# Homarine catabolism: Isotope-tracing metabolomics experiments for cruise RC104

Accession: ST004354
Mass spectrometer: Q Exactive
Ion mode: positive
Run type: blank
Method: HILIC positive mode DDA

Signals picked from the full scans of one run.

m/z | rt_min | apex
365.0194 | 14.71 | 2.2e4
105.0449 | 14.71 | 1.8e4
551.8723 | 14.71 | 1.7e4
340.9440 | 14.71 | 1.6e4
513.8917 | 14.71 | 1.3e4
296.9346 | 14.71 | 1.3e4
485.8954 | 14.71 | 1.2e4
96.0448 | 14.71 | 1.1e4
231.9942 | 14.71 | 1.1e4
222.9868 | 14.71 | 1.1e4
462.9783 | 14.71 | 1.0e4
295.9880 | 14.71 | 7.8e3
161.0589 | 14.73 | 3.5e4
598.8921 | 14.73 | 2.6e4
310.9522 | 14.73 | 2.5e4
249.0181 | 14.73 | 2.4e4
584.9117 | 14.73 | 2.1e4
713.8862 | 14.73 | 1.9e4
336.0012 | 14.73 | 1.7e4
203.9940 | 14.73 | 1.1e4
74.0328 | 14.73 | 1.1e4
404.9865 | 14.73 | 1.0e4
535.5061 | 14.73 | 9.6e3
321.9838 | 14.73 | 9.4e3
450.8956 | 14.73 | 9.1e3
320.9871 | 14.73 | 8.5e3
297.8973 | 14.73 | 7.2e3
370.9389 | 14.75 | 2.8e4
477.9051 | 14.75 | 2.8e4
395.9512 | 14.75 | 2.5e4
279.9608 | 14.75 | 2.1e4
625.8394 | 14.75 | 1.9e4
700.8550 | 14.75 | 1.7e4
585.8619 | 14.75 | 1.5e4
319.9948 | 14.75 | 1.3e4
436.8785 | 14.77 | 1.9e4
278.0115 | 14.77 | 1.8e4
461.9273 | 14.77 | 1.7e4
354.9247 | 14.77 | 1.2e4
374.9315 | 14.77 | 1.2e4
700.8696 | 14.77 | 1.0e4
875.4440 | 14.77 | 9.3e3
65.0267 | 14.77 | 7.8e3
123.6714 | 14.77 | 7.8e3
235.9378 | 14.77 | 6.6e3
182.0331 | 14.79 | 2.3e4
251.9154 | 14.79 | 1.4e4
222.9674 | 14.79 | 1.3e4
370.9017 | 14.79 | 9.9e3
181.1626 | 14.79 | 8.3e3
123.0998 | 14.82 | 3.4e4
495.8690 | 14.82 | 2.5e4
385.9346 | 14.82 | 1.8e4
266.9766 | 14.82 | 1.3e4
74.5312 | 14.82 | 1.3e4
131.0815 | 14.82 | 1.0e4
187.1262 | 14.82 | 9.2e3
89.0602 | 14.82 | 8.9e3
215.0888 | 14.84 | 3.0e4
363.9600 | 14.84 | 2.6e4
219.9779 | 14.84 | 2.1e4
115.0589 | 14.84 | 1.7e4
343.2951 | 14.84 | 1.7e4
398.9100 | 14.84 | 1.1e4
95.0859 | 14.84 | 9.8e3
98.9845 | 14.84 | 9.6e3
103.5514 | 14.84 | 7.6e3
195.9586 | 14.86 | 2.0e4
165.1466 | 14.86 | 9.3e3
145.9854 | 14.86 | 8.7e3
91.0295 | 14.89 | 3.3e4
400.9114 | 14.89 | 2.8e4
281.9196 | 14.89 | 1.4e4
175.1228 | 14.89 | 1.1e4
365.9573 | 14.89 | 9.7e3
178.1225 | 14.89 | 9.7e3
386.9310 | 14.91 | 2.1e4
105.0449 | 14.91 | 1.6e4
343.9706 | 14.91 | 1.1e4
716.8329 | 14.91 | 1.0e4
186.1851 | 14.91 | 9.4e3
142.0479 | 14.95 | 1.4e4
97.0845 | 14.95 | 8.9e3
193.1335 | 14.95 | 8.8e3
203.9941 | 14.95 | 7.9e3
384.4025 | 14.95 | 7.8e3
117.1024 | 14.95 | 6.6e3
244.9745 | 14.97 | 9.1e3
88.0887 | 14.97 | 8.8e3
584.8129 | 14.97 | 8.6e3
299.9302 | 14.97 | 6.2e3
350.9644 | 15.00 | 2.0e4
245.0204 | 15.00 | 1.5e4
493.9569 | 15.00 | 9.7e3
179.1623 | 15.00 | 6.0e3
225.9796 | 15.02 | 1.1e4
103.0869 | 15.02 | 8.6e3
101.0281 | 15.02 | 8.1e3
104.0372 | 15.02 | 8.1e3
520.3546 | 15.02 | 5.9e3
270.1480 | 15.04 | 2.9e4
189.0903 | 15.04 | 2.8e4
202.0854 | 15.04 | 1.4e4
257.1526 | 15.04 | 1.3e4
142.9384 | 15.04 | 1.2e4
396.3943 | 15.04 | 1.0e4
158.9860 | 15.04 | 9.2e3
516.8503 | 15.04 | 7.8e3
208.1695 | 15.04 | 5.7e3
284.1965 | 15.06 | 2.5e4
336.3259 | 15.06 | 8.4e3
125.0470 | 15.06 | 6.2e3
242.9769 | 15.09 | 3.4e4
142.0477 | 15.09 | 1.3e4
297.8972 | 15.09 | 8.2e3
187.1262 | 15.09 | 7.9e3
536.1648 | 15.09 | 6.6e3
442.8830 | 15.11 | 1.8e4
468.9038 | 15.11 | 1.5e4
304.9956 | 15.11 | 8.5e3
240.9530 | 15.11 | 6.5e3
375.1158 | 15.11 | 5.6e3
106.0528 | 15.13 | 9.4e3
474.9643 | 15.13 | 8.0e3
133.0634 | 15.13 | 7.2e3
258.9544 | 15.15 | 3.0e4
260.9875 | 15.15 | 1.5e4
226.9765 | 15.15 | 1.5e4
406.9158 | 15.15 | 1.2e4
419.9174 | 15.15 | 6.1e3
170.0964 | 15.15 | 6.0e3
141.0064 | 15.18 | 1.7e4
240.9564 | 15.18 | 1.7e4
195.0250 | 15.18 | 1.5e4
450.9472 | 15.18 | 1.1e4
286.9666 | 15.18 | 1.0e4
469.9050 | 15.18 | 8.2e3
201.0011 | 15.18 | 7.6e3
473.9634 | 15.20 | 2.0e4
298.9469 | 15.20 | 1.8e4
364.9445 | 15.20 | 1.7e4
226.1799 | 15.20 | 8.5e3
158.0317 | 15.20 | 5.8e3
201.9631 | 15.20 | 5.8e3
257.9203 | 15.23 | 1.7e4
341.9938 | 15.23 | 1.4e4
304.9772 | 15.23 | 1.3e4
578.9064 | 15.23 | 1.2e4
131.0815 | 15.23 | 1.2e4
175.1228 | 15.23 | 6.5e3
127.0172 | 15.23 | 6.5e3
282.9693 | 15.25 | 3.1e4
448.9143 | 15.25 | 9.9e3
344.9155 | 15.25 | 9.4e3
99.9709 | 15.25 | 8.3e3
169.0470 | 15.25 | 6.6e3
123.0552 | 15.25 | 6.3e3
167.0431 | 15.27 | 1.2e4
144.0309 | 15.27 | 8.8e3
209.0702 | 15.27 | 6.5e3
242.9956 | 15.27 | 6.1e3
315.0030 | 15.27 | 5.8e3
132.1019 | 15.27 | 5.6e3
357.9713 | 15.30 | 1.5e4
142.0479 | 15.30 | 1.5e4
283.9700 | 15.30 | 1.1e4
104.1073 | 15.30 | 8.6e3
475.9606 | 15.30 | 8.2e3
113.0712 | 15.30 | 7.9e3
288.9998 | 15.30 | 7.3e3
96.0448 | 15.30 | 6.3e3
241.9428 | 15.32 | 1.9e4
123.0654 | 15.32 | 1.3e4
101.0349 | 15.32 | 8.6e3
158.1539 | 15.32 | 7.9e3
342.9946 | 15.32 | 6.2e3
284.9668 | 15.34 | 1.2e4
340.9597 | 15.34 | 9.6e3
140.0817 | 15.34 | 8.3e3
164.6117 | 15.34 | 8.2e3
243.9776 | 15.34 | 8.1e3
123.3942 | 15.36 | 1.4e4
184.0318 | 15.36 | 5.6e3
219.0472 | 15.38 | 9.2e3
160.1443 | 15.38 | 7.4e3
75.0941 | 15.38 | 6.4e3
140.0167 | 15.38 | 6.4e3
176.0253 | 15.41 | 8.1e3
89.0602 | 15.41 | 7.4e3
202.0397 | 15.41 | 5.8e3
223.9448 | 15.43 | 1.3e4
198.1276 | 15.43 | 8.4e3
229.9497 | 15.46 | 8.5e3
234.1852 | 15.46 | 8.3e3
316.9448 | 15.46 | 8.1e3
115.0948 | 15.46 | 7.9e3
324.2166 | 15.46 | 7.6e3
375.1157 | 15.46 | 6.5e3
355.3678 | 15.46 | 6.1e3
141.0220 | 15.46 | 5.8e3
159.0614 | 15.48 | 7.1e3
162.9290 | 15.48 | 6.3e3
142.0479 | 15.51 | 1.5e4
81.5211 | 15.51 | 1.3e4
226.0342 | 15.51 | 7.6e3
345.9156 | 15.51 | 7.3e3
118.1227 | 15.51 | 6.4e3
105.0743 | 15.53 | 8.4e3
178.1225 | 15.53 | 8.3e3
150.0266 | 15.53 | 8.3e3
229.1989 | 15.53 | 8.2e3
230.0844 | 15.53 | 6.3e3
117.0661 | 15.55 | 9.5e3
179.0636 | 15.55 | 8.2e3
359.1382 | 15.55 | 8.1e3
436.3417 | 15.55 | 7.7e3
95.0859 | 15.55 | 6.5e3
133.0634 | 15.55 | 6.0e3
223.0500 | 15.57 | 1.2e4
120.0327 | 15.57 | 9.6e3
83.0162 | 15.60 | 3.4e4
156.9905 | 15.60 | 2.3e4
199.1692 | 15.60 | 9.0e3
113.0711 | 15.60 | 8.3e3
268.9769 | 15.60 | 7.5e3
119.0358 | 15.62 | 9.2e3
524.8963 | 15.62 | 5.7e3
101.0532 | 15.62 | 5.5e3
123.0149 | 15.64 | 1.1e4
184.0373 | 15.64 | 8.7e3
94.0529 | 15.64 | 5.9e3
256.9754 | 15.67 | 8.7e3
289.0000 | 15.67 | 6.4e3
269.9738 | 15.67 | 5.6e3
178.0824 | 15.69 | 9.3e3
308.9901 | 15.69 | 9.3e3
83.0393 | 15.69 | 7.6e3
98.9887 | 15.69 | 7.2e3
354.9772 | 15.69 | 5.9e3
170.0269 | 15.71 | 8.6e3
240.0140 | 15.71 | 8.4e3
468.9042 | 15.71 | 7.9e3
176.0254 | 15.71 | 7.6e3
415.9812 | 15.71 | 7.6e3
144.0309 | 15.71 | 7.1e3
226.0224 | 15.74 | 2.2e4
142.0478 | 15.74 | 1.7e4
168.0502 | 15.74 | 1.1e4
301.9516 | 15.74 | 5.6e3
384.4024 | 15.76 | 9.2e3
132.1019 | 15.76 | 8.3e3
117.1023 | 15.76 | 7.8e3
502.9139 | 15.76 | 7.7e3
181.9942 | 15.76 | 6.1e3
197.9719 | 15.78 | 9.4e3
663.8607 | 15.78 | 6.7e3
204.9946 | 15.80 | 1.0e4
181.1626 | 15.80 | 7.4e3
99.0920 | 15.80 | 7.2e3
214.9019 | 15.80 | 5.9e3
209.0518 | 15.83 | 7.1e3
315.9987 | 15.83 | 6.2e3
163.5244 | 15.85 | 8.9e3
122.9130 | 15.85 | 8.1e3
75.0941 | 15.85 | 7.4e3
193.1334 | 15.85 | 6.8e3
101.0794 | 15.85 | 6.4e3
329.9639 | 15.87 | 8.7e3
105.0742 | 15.87 | 8.6e3
175.1228 | 15.87 | 7.5e3
117.1388 | 15.87 | 6.4e3
156.9825 | 15.90 | 2.3e4
123.0655 | 15.90 | 1.0e4
88.0884 | 15.90 | 9.0e3
167.0126 | 15.90 | 7.1e3
89.0602 | 15.90 | 6.8e3
224.9872 | 15.90 | 6.5e3
309.9535 | 15.90 | 6.3e3
208.1694 | 15.90 | 6.1e3
286.9852 | 15.90 | 6.1e3
110.0603 | 15.90 | 5.8e3
142.0480 | 15.92 | 1.7e4
91.5428 | 15.95 | 1.5e4
439.9937 | 15.95 | 1.3e4
352.2590 | 15.95 | 9.6e3
358.2008 | 15.95 | 8.4e3
169.0469 | 15.95 | 6.3e3
88.0885 | 15.99 | 8.3e3
394.0064 | 15.99 | 7.5e3
304.9928 | 15.99 | 7.2e3
200.0446 | 15.99 | 6.0e3
452.9270 | 15.99 | 5.8e3
144.0309 | 16.02 | 8.6e3
409.9838 | 16.02 | 7.8e3
140.0167 | 16.02 | 7.1e3
359.1382 | 16.02 | 6.4e3
65.0117 | 16.02 | 5.9e3
104.0372 | 16.04 | 8.9e3
163.0752 | 16.04 | 8.8e3
253.9521 | 16.04 | 7.7e3
375.1157 | 16.04 | 7.5e3
178.1225 | 16.04 | 7.0e3
240.1422 | 16.04 | 6.0e3
103.0869 | 16.06 | 1.1e4
229.1990 | 16.06 | 8.9e3
285.9885 | 16.06 | 8.5e3
247.9829 | 16.06 | 7.7e3
241.9992 | 16.06 | 7.5e3
123.1122 | 16.06 | 7.0e3
241.9822 | 16.06 | 5.8e3
172.1160 | 16.09 | 1.1e4
62.9824 | 16.09 | 7.8e3
181.9943 | 16.09 | 6.5e3
289.9582 | 16.09 | 5.8e3
353.9809 | 16.09 | 5.8e3
354.9775 | 16.11 | 8.1e3
280.9986 | 16.11 | 7.9e3
192.9539 | 16.11 | 7.8e3
350.9644 | 16.11 | 7.3e3
113.0712 | 16.11 | 6.5e3
283.9538 | 16.11 | 5.9e3
290.2686 | 16.14 | 1.1e4
127.0173 | 16.14 | 8.9e3
159.0614 | 16.14 | 8.3e3
500.9474 | 16.14 | 8.2e3
83.0393 | 16.14 | 7.4e3
362.9271 | 16.14 | 6.7e3
212.9858 | 16.16 | 2.7e4
74.0330 | 16.16 | 9.6e3
285.0043 | 16.16 | 8.1e3
426.9480 | 16.16 | 6.3e3
115.0949 | 16.18 | 1.1e4
164.6117 | 16.18 | 8.3e3
163.5245 | 16.18 | 8.2e3
331.0105 | 16.18 | 6.6e3
344.9551 | 16.20 | 1.1e4
184.0319 | 16.20 | 8.5e3
132.1019 | 16.20 | 8.2e3
222.9524 | 16.20 | 7.9e3
312.0161 | 16.20 | 5.5e3
468.9048 | 16.23 | 8.4e3
196.9751 | 16.23 | 8.4e3
117.0661 | 16.23 | 7.3e3
281.9354 | 16.23 | 6.8e3
147.0077 | 16.23 | 5.7e3
454.9602 | 16.23 | 5.5e3
140.0148 | 16.25 | 2.1e4
142.0037 | 16.25 | 6.8e3
142.1226 | 16.25 | 6.6e3
118.1227 | 16.25 | 6.3e3
167.0127 | 16.25 | 6.2e3
175.1229 | 16.25 | 5.8e3
524.8966 | 16.27 | 9.5e3
354.9774 | 16.27 | 8.3e3
179.0637 | 16.27 | 7.4e3
216.0053 | 16.27 | 7.2e3
498.9147 | 16.30 | 1.2e4
280.9986 | 16.30 | 8.5e3
308.9568 | 16.30 | 7.6e3
156.9825 | 16.32 | 2.6e4
315.9986 | 16.32 | 9.9e3
74.5312 | 16.32 | 8.2e3
117.1024 | 16.32 | 7.0e3
414.9447 | 16.32 | 6.1e3
437.9963 | 16.35 | 2.7e4
272.1424 | 16.35 | 1.5e4
240.9854 | 16.35 | 1.3e4
119.0358 | 16.35 | 9.3e3
96.0448 | 16.35 | 6.4e3
123.6642 | 16.35 | 5.9e3
113.0712 | 16.37 | 9.0e3
256.9755 | 16.37 | 8.8e3
311.9551 | 16.37 | 8.6e3
88.0884 | 16.37 | 8.2e3
142.0479 | 16.39 | 1.4e4
234.1851 | 16.39 | 1.1e4
123.0655 | 16.39 | 9.4e3
74.0329 | 16.39 | 9.2e3
162.1276 | 16.39 | 9.0e3
180.9975 | 16.39 | 6.1e3
188.9233 | 16.42 | 8.5e3
224.9872 | 16.42 | 7.6e3
103.5516 | 16.44 | 6.2e3
101.0794 | 16.44 | 6.1e3
95.0189 | 16.44 | 6.0e3
374.9617 | 16.44 | 5.8e3
105.0450 | 16.47 | 1.8e4
89.0714 | 16.47 | 1.1e4
288.9998 | 16.47 | 9.2e3
167.0126 | 16.47 | 8.2e3
123.0555 | 16.47 | 7.3e3
123.1122 | 16.47 | 5.6e3
145.0276 | 16.49 | 1.1e4
470.9379 | 16.49 | 9.6e3
187.1262 | 16.49 | 7.9e3
144.1018 | 16.49 | 6.3e3
315.0033 | 16.49 | 6.3e3
112.0508 | 16.51 | 1.0e4
110.0603 | 16.51 | 7.8e3
499.9510 | 16.51 | 6.4e3
